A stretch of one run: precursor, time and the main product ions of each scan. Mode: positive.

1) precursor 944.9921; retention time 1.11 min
415.1936 (37), 546.9479 (36), 604.8652 (44), 657.0624 (38), 678.4559 (36), 712.8783 (39), 738.9109 (39), 801.7036 (33), 917.5711 (38), 944.9934 (100)

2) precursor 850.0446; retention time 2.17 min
345.2397 (13), 480.8710 (11), 596.6800 (12), 641.2561 (12), 675.2084 (12), 688.9083 (12), 807.2120 (12), 807.9975 (100), 808.1442 (13), 808.9930 (16)

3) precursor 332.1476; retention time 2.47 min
105.0350 (75), 116.0695 (11), 149.0620 (100), 150.0655 (30), 163.0501 (14), 168.0707 (12), 257.1103 (15), 271.1393 (11), 283.1745 (11), 297.9054 (12)

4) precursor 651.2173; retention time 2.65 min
142.9411 (11), 249.1036 (12), 283.1355 (12), 337.1054 (100), 337.1471 (13), 338.1081 (48), 365.1422 (12), 375.9706 (12), 479.4164 (12), 490.7553 (12)

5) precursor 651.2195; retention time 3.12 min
181.1117 (14), 225.1105 (13), 311.1184 (14), 320.0721 (13), 323.1199 (18), 337.1062 (100), 338.1075 (20), 356.1236 (15), 437.6738 (15), 439.1972 (13)

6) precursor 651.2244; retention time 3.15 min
110.9782 (14), 145.0640 (17), 313.1644 (16), 337.1067 (100), 338.1105 (19), 348.1525 (14), 381.1529 (13), 415.1126 (14), 475.1559 (14), 501.1758 (16)

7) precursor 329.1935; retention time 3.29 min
105.0358 (38), 116.0631 (13), 117.0739 (15), 149.0602 (100), 153.0036 (15), 157.0028 (12), 179.0871 (14), 199.1180 (12), 213.0024 (13), 246.0288 (13)

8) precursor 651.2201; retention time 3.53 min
225.9106 (14), 294.1262 (14), 332.1039 (13), 337.1058 (100), 338.1111 (22), 338.1810 (14), 389.1854 (13), 483.1098 (15), 518.2650 (14), 536.1560 (13)

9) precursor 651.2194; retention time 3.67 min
110.0733 (15), 158.1130 (12), 259.0805 (12), 260.0958 (12), 337.1049 (100), 338.1128 (37), 349.1026 (12), 351.0775 (12), 351.2712 (12), 431.1527 (14)

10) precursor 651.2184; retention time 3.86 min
129.0688 (11), 243.0910 (10), 279.1879 (10), 286.1088 (10), 289.1395 (10), 318.1582 (10), 337.1069 (100), 338.1126 (17), 339.1126 (13), 478.1333 (10)

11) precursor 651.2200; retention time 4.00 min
118.0761 (11), 125.0692 (12), 191.1064 (11), 225.0896 (12), 337.1051 (100), 337.1608 (13), 338.1104 (18), 385.1293 (10), 437.2082 (13), 574.3768 (10)

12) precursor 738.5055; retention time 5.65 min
181.1223 (65), 235.1850 (70), 307.1834 (75), 363.2162 (76), 364.2134 (84), 413.2248 (77), 415.2467 (100), 430.2202 (72), 737.0042 (72), 738.5029 (97)

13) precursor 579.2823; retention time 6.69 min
151.1502 (12), 239.2382 (15), 242.2920 (12), 249.0107 (16), 301.1422 (16), 303.2226 (12), 353.2655 (100), 354.2674 (14), 355.2791 (13), 357.2273 (13)

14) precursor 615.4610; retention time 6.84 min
203.0486 (11), 243.2832 (12), 280.9176 (11), 295.1843 (12), 319.2258 (100), 320.2327 (21), 337.1058 (12), 338.1144 (16), 345.2014 (22), 373.2285 (11)

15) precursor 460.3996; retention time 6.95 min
83.0892 (11), 109.1023 (12), 137.0604 (8), 161.0560 (10), 235.1455 (9), 275.1637 (9), 287.1992 (8), 361.1416 (9), 376.1862 (9), 460.3997 (100)

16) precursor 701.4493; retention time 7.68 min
173.0992 (14), 184.0769 (12), 337.1007 (27), 339.1060 (12), 365.1299 (12), 371.1177 (12), 373.2150 (100), 374.2165 (18), 475.2724 (12), 541.2858 (12)

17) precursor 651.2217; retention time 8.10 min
117.0737 (16), 135.0786 (16), 265.1108 (14), 337.1055 (100), 338.1100 (20), 371.2554 (15), 393.1476 (15), 411.2895 (15), 498.3532 (15), 511.2287 (15)

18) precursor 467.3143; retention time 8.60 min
108.0865 (6), 153.1805 (9), 185.1358 (7), 185.8938 (7), 212.1942 (7), 224.0232 (8), 243.0320 (6), 251.1811 (7), 311.2887 (7), 467.3112 (100)

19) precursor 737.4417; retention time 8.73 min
162.0589 (13), 194.0552 (12), 196.0596 (12), 277.1421 (12), 337.1078 (100), 338.1048 (28), 365.1680 (13), 391.0028 (12), 401.2621 (12), 562.0144 (15)

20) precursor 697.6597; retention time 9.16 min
213.9287 (12), 270.9461 (14), 293.9114 (11), 300.8597 (12), 360.3236 (100), 360.4393 (11), 361.3232 (30), 363.2882 (15), 465.3194 (12), 481.0104 (12)

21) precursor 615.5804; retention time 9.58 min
125.0650 (18), 168.0399 (15), 171.0267 (16), 178.1176 (16), 210.0825 (17), 335.1541 (16), 360.1417 (16), 360.7003 (20), 613.5353 (17), 615.5781 (100)

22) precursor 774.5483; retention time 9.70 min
175.1007 (10), 211.0399 (12), 271.1099 (11), 313.1294 (12), 315.0635 (10), 343.2300 (12), 441.3091 (11), 547.5109 (12), 573.4486 (10), 774.5470 (100)

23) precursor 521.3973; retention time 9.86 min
123.1184 (22), 131.1093 (10), 151.1111 (10), 157.1297 (10), 177.1133 (10), 235.1668 (11), 315.1868 (16), 337.1068 (14), 402.3693 (13), 521.3954 (100)

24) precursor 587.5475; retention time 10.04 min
107.0722 (19), 149.1384 (19), 183.1237 (19), 190.0446 (20), 192.1880 (20), 345.2656 (22), 377.3091 (19), 423.2206 (19), 585.3577 (19), 587.5439 (100)

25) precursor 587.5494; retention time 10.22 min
117.0911 (9), 134.9935 (8), 150.0648 (8), 158.0131 (9), 177.0605 (8), 203.0318 (9), 226.9756 (9), 245.2468 (9), 329.1546 (11), 587.5493 (100)

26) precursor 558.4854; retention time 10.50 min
132.9897 (6), 139.0116 (6), 167.0622 (5), 177.0580 (7), 183.0593 (6), 215.0673 (6), 248.1036 (6), 252.2664 (6), 539.5357 (6), 558.4841 (100)

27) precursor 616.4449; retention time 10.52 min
141.1359 (11), 171.1227 (12), 221.1349 (13), 311.1382 (11), 315.0847 (11), 319.2798 (11), 535.7052 (11), 558.4871 (100), 559.4915 (36), 560.5008 (17)

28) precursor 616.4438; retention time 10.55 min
107.0495 (11), 135.0835 (8), 151.0794 (11), 209.0796 (9), 327.1452 (11), 397.3096 (12), 558.2467 (13), 558.4878 (100), 559.4868 (35), 560.4979 (11)

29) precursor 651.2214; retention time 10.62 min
95.0903 (17), 123.0501 (18), 173.9819 (13), 281.1376 (13), 333.3076 (13), 337.1060 (100), 338.1159 (18), 381.9334 (14), 394.1737 (13), 561.8878 (14)

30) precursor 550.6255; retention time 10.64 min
83.0529 (14), 163.0041 (14), 197.0768 (13), 223.0928 (13), 238.1542 (15), 305.1374 (20), 315.1865 (15), 337.1018 (16), 341.1223 (14), 550.6317 (100)

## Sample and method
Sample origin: Porites
Mass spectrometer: maXis
Study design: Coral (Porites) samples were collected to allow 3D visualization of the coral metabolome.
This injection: material: coral tissue
Study: 3D Coral Metabolomics
MassIVE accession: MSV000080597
